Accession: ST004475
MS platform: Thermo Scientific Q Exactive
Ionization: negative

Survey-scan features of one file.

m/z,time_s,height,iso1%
152.919,264,3.7e4,-
83.050,264,3.5e4,-
349.187,264,3.5e4,-
319.176,264,3.5e4,-
153.031,264,3.4e4,-
387.202,264,3.2e4,-
259.155,264,3.2e4,-
121.014,264,3.2e4,-
87.003,264,3.1e4,-
112.004,264,2.9e4,-
224.166,264,2.9e4,-
254.106,264,2.9e4,-
198.075,265,3.1e5,8
143.991,265,2.6e5,-
113.061,265,2.4e5,-
138.988,265,2.4e5,-
97.066,265,1.9e5,-
164.984,265,7.2e4,-
133.992,265,5.5e4,-
315.145,265,5.0e4,-
167.071,265,4.6e4,-
98.949,265,4.4e4,-
257.139,265,4.3e4,-
257.103,265,3.5e4,-
197.049,265,3.3e4,-
345.192,265,3.2e4,-
236.096,265,3.1e4,-
269.139,265,2.9e4,-
114.936,265,2.9e5,-
155.071,265,2.5e5,-
123.963,265,2.5e5,-
259.119,265,2.4e5,13
185.082,265,2.1e5,-
151.040,265,1.9e5,-
177.077,265,1.5e5,-
277.129,265,1.5e5,-
99.045,265,1.5e5,-
215.051,265,1.4e5,-
123.057,265,1.3e5,-
169.087,265,1.2e5,-
181.009,265,9.8e4,-
184.098,265,9.1e4,-
219.087,265,8.3e4,-
243.124,265,7.8e4,-
241.108,265,7.3e4,-
102.020,265,7.1e4,-
333.156,265,6.9e4,-
161.885,265,6.9e4,-
137.991,265,6.6e4,-
335.171,265,6.5e4,-
275.150,265,6.1e4,-
201.049,265,5.7e4,-
183.037,265,5.3e4,-
229.108,265,5.3e4,-
275.114,265,5.3e4,-
375.202,265,5.3e4,-
137.061,265,5.0e4,-
426.198,265,4.8e4,-
329.161,265,4.1e4,-
391.197,265,4.1e4,-
230.103,265,4.1e4,-
287.150,265,4.1e4,-
405.213,265,3.9e4,-
120.018,265,3.8e4,-
180.041,265,3.6e4,-
319.140,265,3.5e4,-
195.103,265,3.3e4,-
225.113,265,3.3e4,-
321.192,265,3.3e4,-
373.187,265,3.1e4,-
327.181,265,3.0e4,-
153.982,265,2.9e4,-
114.056,266,3.3e5,-
180.030,266,1.2e5,-
305.161,266,1.1e5,-
150.921,266,8.9e4,-
163.024,266,8.8e4,-
273.134,266,8.5e4,-
301.166,266,7.0e4,-
347.171,266,6.3e4,-
111.045,266,6.2e4,-
87.020,266,5.9e4,-
299.150,266,5.9e4,-
331.176,266,5.1e4,-
198.954,266,5.0e4,-
281.108,266,5.0e4,-
303.145,266,4.8e4,-
119.947,266,4.5e4,-
379.198,266,4.3e4,-
421.244,266,4.3e4,-
139.076,266,4.2e4,-
419.229,266,4.2e4,-
177.092,266,4.2e4,-
195.077,266,4.1e4,-
153.092,266,4.0e4,-
200.023,266,3.8e4,-
285.134,266,3.5e4,-
352.213,266,3.5e4,-
345.156,266,3.5e4,-
368.156,266,3.3e4,-
137.072,266,3.2e4,-
245.139,266,3.2e4,-
403.233,266,3.1e4,-
146.054,266,3.0e4,-
401.218,266,2.9e4,-
459.327,267,8.3e4,-
289.129,267,6.6e4,-
361.187,267,5.3e4,-
196.011,267,3.8e4,-
120.017,267,3.8e4,-
205.004,267,3.8e4,-
127.015,267,3.7e4,-
219.124,267,2.9e4,-
120.976,267,2.8e4,-
159.887,267,1.8e5,-
109.041,267,1.4e5,-
118.076,267,1.3e5,-
245.103,267,9.3e4,-
120.980,267,6.9e4,-
147.066,267,6.6e4,-
110.025,267,5.9e4,-
83.001,267,5.8e4,-
281.098,267,5.3e4,-
168.030,267,4.2e4,-
141.030,267,4.1e4,-
357.192,267,3.4e4,-
154.051,267,3.4e4,-
191.108,267,3.3e4,-
303.181,267,3.1e4,-
135.971,268,1.8e5,-
122.061,268,5.6e4,-
85.004,268,4.7e4,-
95.050,268,4.7e4,-
185.093,268,3.7e4,-
103.025,268,1.2e5,-
163.046,268,3.6e4,-
109.030,268,3.5e4,-
156.060,268,3.5e4,-
120.988,268,3.3e4,-
156.067,268,3.1e4,-
438.198,268,2.8e4,-
116.032,269,3.1e5,-
140.963,269,3.0e5,-
148.906,269,2.1e5,-
101.981,269,4.8e4,-
116.112,270,1.9e5,-
140.963,271,3.4e5,-
158.910,271,3.0e4,-
79.957,272,2.7e5,-
91.030,272,3.2e4,-
182.922,274,1.3e5,-
172.958,274,3.9e4,-
140.964,274,3.0e5,-
123.964,274,1.3e5,-
328.006,274,2.9e4,-
116.032,275,1.9e5,-
213.186,275,3.4e4,-
158.910,275,3.1e4,-
141.070,276,3.3e5,-
182.921,276,1.5e5,-
204.970,276,5.2e4,-
376.968,276,3.2e4,-
167.016,277,5.6e4,-
241.156,277,3.4e4,-
311.975,277,5.7e4,-
203.930,277,4.3e4,-
204.970,278,5.5e4,-
269.964,278,5.0e4,-
123.946,278,4.2e4,-
141.071,279,2.8e5,-
182.921,279,2.0e5,-
123.989,279,8.5e4,-
179.919,279,7.7e4,-
123.858,279,4.0e4,-
181.917,280,4.0e4,-
143.915,280,1.1e5,-
288.014,280,7.1e4,-
83.001,280,3.7e4,-
145.971,281,3.5e4,-
140.964,283,3.4e5,-
74.024,283,3.3e4,-
158.910,283,3.1e4,-
148.906,283,1.7e5,-
204.970,283,5.3e4,-
114.936,284,2.3e5,-
303.233,284,2.9e4,-
140.963,286,3.4e5,-
168.013,286,1.2e5,-
121.073,287,3.5e4,-
310.091,287,5.9e4,-
118.005,287,3.8e4,-
141.070,289,3.3e5,-
114.936,289,2.2e5,-
254.015,291,3.7e4,-
161.936,292,3.3e4,-
158.910,292,3.3e4,-
146.046,292,5.4e4,-
103.025,293,5.7e4,-
148.906,295,1.6e5,-
201.983,296,3.0e4,-
116.112,296,3.7e4,-
247.843,297,3.3e4,-
83.001,298,3.7e4,-
123.858,298,3.4e4,-
182.921,301,2.2e5,-
141.070,301,3.0e5,-
299.150,302,2.8e4,-
274.068,302,6.7e4,-
231.082,302,3.5e4,-
114.936,303,2.4e5,-
184.996,304,7.0e4,-
247.948,304,4.5e4,-
292.079,304,3.9e4,-
148.906,304,1.5e5,-
213.015,304,6.2e4,-
261.067,305,6.9e4,-
156.027,305,5.7e4,-
148.906,306,1.7e5,-
246.056,306,7.2e4,-
247.946,306,5.6e4,-
152.047,306,4.2e4,-
393.142,306,3.8e4,-
113.989,306,3.1e4,-
182.921,306,2.4e5,-
475.133,306,4.3e4,-
207.058,306,4.2e4,-
161.885,306,3.1e4,-
405.142,306,2.9e4,-
171.958,307,3.4e5,-
173.956,307,1.5e5,-
184.919,307,1.0e5,-
267.079,307,1.0e5,-
212.068,307,6.8e4,-
145.030,307,4.4e4,-
183.069,307,4.2e4,-
299.069,307,3.6e4,-
392.141,307,3.4e4,-
150.921,307,2.8e4,-
211.073,308,3.3e5,-
83.001,308,6.2e4,-
267.999,308,3.8e4,-
161.936,308,3.7e4,-
187.107,308,3.4e4,-
227.092,308,3.0e4,-
140.963,308,3.4e5,-
160.935,308,2.7e5,-
327.100,308,1.8e5,-
159.939,308,9.1e4,-
187.072,308,9.1e4,-
381.150,308,7.8e4,-
137.072,308,3.6e4,-
378.142,309,2.9e5,-
158.939,309,2.8e5,-
242.176,309,1.5e5,15
187.080,309,1.2e5,-
289.050,309,1.0e5,-
377.130,309,8.5e4,-
131.045,309,7.5e4,-
117.038,309,5.0e4,-
166.062,309,4.9e4,-
91.031,309,4.9e4,-
132.917,309,4.8e4,-
257.103,309,3.4e4,-
271.119,309,3.3e4,-
285.001,309,3.2e4,-
372.129,309,3.2e4,-
260.122,309,2.8e4,-
565.229,309,2.0e5,-
244.094,309,1.6e5,-
239.077,309,9.4e4,-
210.076,309,7.3e4,-
215.033,309,6.5e4,-
248.196,309,5.8e4,-
331.097,309,4.7e4,-
370.156,309,4.2e4,-
351.166,309,3.0e4,-
128.901,309,3.0e4,-
379.382,309,3.0e4,-
154.062,310,2.1e5,-
136.862,310,1.8e5,-
242.052,310,1.3e5,-
250.076,310,1.1e5,-
75.000,310,9.2e4,-
123.858,310,8.7e4,-
115.004,310,7.7e4,-
125.855,310,5.3e4,-
227.129,310,3.5e4,-
453.163,310,3.1e4,-
130.040,310,3.1e4,-
164.928,310,3.0e4,-
373.125,311,1.7e5,-
143.023,311,1.6e5,-
377.146,311,9.6e4,-
195.077,311,6.4e4,-
564.233,311,4.5e4,-
219.037,311,3.5e4,-
235.119,311,3.0e4,-
92.006,311,2.8e4,-
378.909,311,2.8e4,-
195.811,311,2.8e4,-
136.052,311,3.1e5,-
220.049,311,1.3e5,-
88.004,311,1.1e5,-
247.102,311,7.1e4,-
222.046,311,4.9e4,-
169.051,311,4.4e4,-
245.220,311,4.1e4,-
148.052,311,3.2e4,-
90.019,312,3.1e5,-
247.068,312,2.5e5,-
195.051,312,1.3e5,-
161.045,312,1.1e5,-
221.800,312,9.8e4,-
246.101,312,8.5e4,-
100.031,312,8.1e4,-
154.942,312,4.9e4,-
197.808,312,3.8e4,-
349.187,312,3.7e4,-
87.027,312,3.7e4,-
192.958,312,3.3e4,-
186.080,312,3.2e4,-
130.135,312,3.2e4,-
89.043,312,2.1e5,-
116.935,312,2.0e5,-
179.056,312,1.9e5,-
183.060,312,1.1e5,-
133.051,312,7.9e4,-
232.975,312,7.6e4,-
83.050,312,4.0e4,-
249.069,312,3.4e4,-
193.062,312,3.1e4,-
138.860,313,1.9e5,-
215.092,313,1.8e5,12
118.970,313,1.3e5,-
98.967,313,5.2e4,-
100.023,313,3.8e4,-
91.031,313,3.5e4,-
112.015,313,3.3e4,-
146.054,313,3.1e4,-
170.082,313,3.0e4,-
116.035,314,8.5e4,-
185.158,314,7.9e4,-
130.051,314,6.5e4,-
105.019,314,5.9e4,-
113.025,314,1.3e5,-
83.001,314,7.2e4,-
126.904,314,6.8e4,-
132.013,314,4.4e4,-
77.015,314,4.1e4,-
186.077,314,3.9e4,-
175.061,315,1.1e5,-
243.082,315,7.7e4,-
214.833,315,5.8e4,-
84.009,315,5.7e4,-
145.014,315,5.1e4,-
387.026,315,4.7e4,-
218.103,315,4.0e4,-
205.051,315,3.3e4,-
225.027,315,4.2e4,-
349.082,315,3.9e4,-
307.140,315,3.4e4,-
125.018,315,3.3e4,-
134.036,315,3.2e4,-
185.045,315,3.2e4,-
418.325,315,3.0e4,-
204.970,316,5.8e4,-
121.073,316,3.5e4,-
76.012,316,3.4e4,-
147.030,316,7.6e4,-
83.049,316,7.0e4,-
125.945,316,6.4e4,-
191.092,316,5.2e4,-
133.014,316,4.7e4,-
119.077,316,4.3e4,-
157.871,317,1.2e5,-
217.108,317,6.9e4,-
253.086,317,6.1e4,-
409.103,317,5.3e4,-
158.082,317,4.9e4,-
124.905,318,1.4e5,-
102.056,318,5.8e4,-
202.029,318,5.0e4,-
126.903,318,5.0e4,-
159.103,318,4.9e4,-
86.025,318,4.6e4,-
177.040,318,3.2e4,-
123.858,318,7.8e4,-
125.854,318,6.4e4,-
118.993,318,4.5e4,-
85.974,318,3.9e4,-
86.997,318,3.1e4,-
92.975,319,3.1e5,-
94.972,319,1.0e5,-
139.897,319,3.1e4,-
103.004,319,3.4e5,-
79.957,319,3.5e4,-
102.020,319,3.3e4,-
238.877,319,2.9e4,-
123.858,321,7.1e4,-
125.855,321,5.8e4,-
